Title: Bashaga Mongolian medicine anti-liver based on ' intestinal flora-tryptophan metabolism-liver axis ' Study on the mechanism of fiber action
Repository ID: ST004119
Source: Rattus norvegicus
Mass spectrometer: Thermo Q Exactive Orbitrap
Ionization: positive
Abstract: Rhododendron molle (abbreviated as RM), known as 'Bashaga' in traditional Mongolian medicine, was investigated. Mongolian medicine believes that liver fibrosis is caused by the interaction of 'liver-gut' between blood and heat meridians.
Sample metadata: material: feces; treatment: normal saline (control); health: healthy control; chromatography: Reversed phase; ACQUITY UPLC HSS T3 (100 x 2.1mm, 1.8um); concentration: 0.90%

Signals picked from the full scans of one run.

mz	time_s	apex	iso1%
335.2583	354	9.7e5	-
716.3700	354	8.9e5	33
410.2176	354	6.5e5	-
285.2426	354	5.1e5	-
721.3251	354	4.8e5	32
449.2666	354	4.4e5	26
485.2889	354	4.2e5	-
804.4583	354	3.4e5	-
519.3143	354	2.9e5	-
426.4055	354	1.8e5	-
454.3400	354	1.6e5	-
329.0052	354	1.5e5	-
137.9877	354	1.1e5	-
223.1332	354	1.1e5	-
559.2368	354	1.1e5	-
239.1645	354	8.9e4	-
325.2370	354	8.5e4	-
647.5093	356	1.5e6	-
408.2516	356	7.4e5	-
448.2439	356	7.1e5	-
401.2325	356	3.9e5	-
464.3203	356	2.3e5	-
130.1545	356	1.6e5	-
465.3219	356	1.6e5	-
108.0234	356	1.4e5	-
114.1281	356	1.2e5	-
230.1403	356	9.5e4	-
261.1488	358	4.3e5	-
307.2272	358	2.5e5	-
123.0492	358	1.6e5	-
102.5330	358	1.3e5	-
354.9323	358	1.0e5	-
344.3163	361	9.0e5	-
343.2636	361	8.8e5	-
487.3424	361	8.3e5	-
459.3477	361	7.5e5	39
528.3175	361	7.3e5	32
468.3088	361	6.9e5	-
337.2525	361	6.7e5	-
266.2846	361	6.0e5	-
573.3176	361	4.9e5	27
270.2796	361	3.6e5	-
289.1801	361	3.0e5	-
503.3713	361	2.4e5	-
809.4146	361	2.0e5	53
327.2686	361	1.9e5	-
515.3357	361	1.6e5	-
575.4899	363	1.3e6	41
309.2579	363	1.2e6	-
505.4119	363	1.1e6	23
407.3023	363	9.7e5	-
616.4270	363	7.9e5	36
438.2622	363	5.2e5	-
414.2158	363	4.9e5	-
192.0657	363	4.4e5	-
449.3492	363	3.7e5	-
370.2952	363	2.9e5	-
328.3211	363	2.6e5	-
604.3249	363	2.0e5	-
351.2530	363	1.5e5	-
564.3321	363	1.4e5	-
423.2897	363	1.2e5	-
358.2953	365	1.8e6	-
439.3569	365	1.4e6	33
409.3431	365	1.4e6	-
582.3430	365	1.0e6	35
146.0603	365	6.2e5	-
457.3680	365	5.3e5	-
421.3463	365	4.7e5	-
495.1268	365	2.9e5	-
482.3001	365	1.2e5	-
181.9780	365	1.1e5	-
316.3213	367	1.9e6	-
305.2113	367	6.5e5	-
162.0552	367	4.4e5	-
110.5222	367	3.8e5	-
208.0607	367	2.7e5	-
389.3165	367	2.4e5	-
661.4058	367	2.0e5	-
401.3058	367	1.8e5	-
479.2374	367	1.4e5	-
407.2797	367	9.8e4	-
197.0011	367	9.7e4	-
422.2749	367	7.8e4	-
295.2271	369	1.8e6	22
299.2584	369	1.8e6	21
437.1940	369	1.6e6	30
297.2427	369	1.6e6	22
319.1906	369	1.4e6	-
460.2697	369	1.3e6	-
432.2386	369	1.1e6	-
390.3217	369	1.0e6	23
347.2222	369	9.0e5	-
119.0860	369	5.7e5	-
533.2938	369	5.4e5	-
346.3319	369	4.9e5	-
446.2542	369	4.3e5	-
452.4215	369	4.1e5	39
165.0914	369	4.1e5	-
181.1226	369	2.6e5	-
